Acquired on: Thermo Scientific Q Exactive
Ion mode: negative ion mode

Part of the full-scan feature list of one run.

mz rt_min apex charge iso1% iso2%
123.963 3.81 4.8e5 - - -
182.988 3.82 4.4e5 - - -
271.004 3.83 8.7e5 - - -
125.007 3.83 3.8e5 - - -
206.010 3.84 4.0e5 - - -
124.007 3.85 4.2e7 1 0 5
79.957 3.85 1.1e6 - - -
125.011 3.86 9.1e5 - - -
249.022 3.87 7.0e5 - - -
180.066 3.88 4.1e6 1 11 1
124.052 3.89 4.9e5 - - -
122.976 3.89 4.1e5 - - -
123.964 3.89 3.9e5 - - -
167.010 3.94 4.0e5 - - -
126.905 4.19 4.3e5 - - -
225.015 4.31 6.1e5 1 10 -
104.021 4.34 3.8e5 - - -
79.957 4.35 5.3e5 - - -
105.017 4.37 8.2e5 - - -
146.966 4.43 1.1e6 - - -
126.905 4.43 6.2e5 - - -
179.038 4.43 3.9e5 1 7 -
123.963 4.43 3.9e5 - - -
116.072 4.44 2.9e7 1 0 -
119.976 4.44 2.5e6 1 2 -
117.075 4.44 1.6e6 1 3 -
79.957 4.44 8.3e5 - - -
119.017 4.44 7.7e5 1 5 4
145.051 4.45 5.0e5 1 7 -
124.051 4.45 4.1e5 - - -
126.905 4.58 4.6e5 - - -
180.923 4.72 5.1e5 - - -
248.072 4.74 6.8e6 - - -
222.135 4.74 3.8e5 1 8 -
237.091 4.77 7.4e5 - - -
126.905 5.04 4.6e5 - - -
125.900 5.10 1.8e6 - - -
123.048 5.12 1.1e6 - - -
118.041 5.14 1.7e6 - - -
185.076 5.15 1.0e7 - - -
74.024 5.15 1.8e6 - - -
184.073 5.15 4.2e5 - - -
371.160 5.15 3.9e5 - - -
379.145 5.16 4.4e6 - - -
92.034 5.16 3.0e6 - - -
245.097 5.16 2.9e6 1 2 -
167.066 5.16 1.2e6 - - -
378.149 5.16 1.0e6 - - -
105.038 5.17 1.1e6 - - -
132.868 5.18 3.2e6 - - -
221.053 5.19 6.7e6 - - -
123.902 5.19 5.2e6 - - -
134.865 5.19 3.4e6 - - -
149.055 5.19 8.9e5 - - -
223.050 5.20 2.1e6 - - -
136.863 5.20 8.4e5 - - -
116.973 5.20 4.6e5 - - -
125.900 5.21 3.9e6 - - -
136.052 5.21 4.2e5 - - -
83.025 5.23 4.5e6 - - -
127.897 5.23 7.9e5 - - -
188.056 5.23 5.7e5 - - -
85.999 5.32 1.3e6 - - -
201.025 5.34 9.8e5 - - -
105.989 5.35 1.7e6 - - -
217.003 5.36 2.5e6 1 7 -
140.964 5.36 3.8e5 1 5 -
155.874 5.40 5.3e5 - - -
141.071 5.40 3.8e5 1 5 -
223.020 5.44 5.4e5 - - -
140.963 5.45 4.0e5 - - -
136.863 5.46 6.1e5 - - -
136.863 5.49 6.8e5 - - -
141.071 5.49 3.9e5 - - -
117.019 5.50 3.2e6 1 9 7
133.014 5.50 2.0e6 1 8 5
119.035 5.51 4.0e5 - - -
281.107 5.53 5.1e6 1 13 -
126.905 5.53 8.7e5 - - -
251.097 5.53 8.0e5 - - -
263.097 5.54 1.9e7 1 13 4
147.068 5.54 4.5e6 1 7 -
233.086 5.54 2.4e6 1 11 4
147.946 5.54 1.3e6 1 5 48
179.038 5.54 4.0e5 - - -
155.072 5.54 3.7e5 - - -
113.061 5.54 3.7e5 - - -
156.927 5.56 4.3e6 - - -
132.946 5.56 9.1e5 - - -
143.970 5.57 4.8e5 - - -
450.921 5.58 1.2e7 1 10 28
646.875 5.58 1.6e6 1 17 41
454.917 5.58 3.6e5 1 8 -
156.991 5.59 4.0e8 1 5 8
352.945 5.59 2.8e7 1 8 22
254.968 5.59 1.9e7 1 7 15
548.898 5.59 4.3e6 1 10 33
336.971 5.59 2.4e6 - - -
142.975 5.59 1.6e6 1 4 8
116.072 5.59 8.6e5 - - -
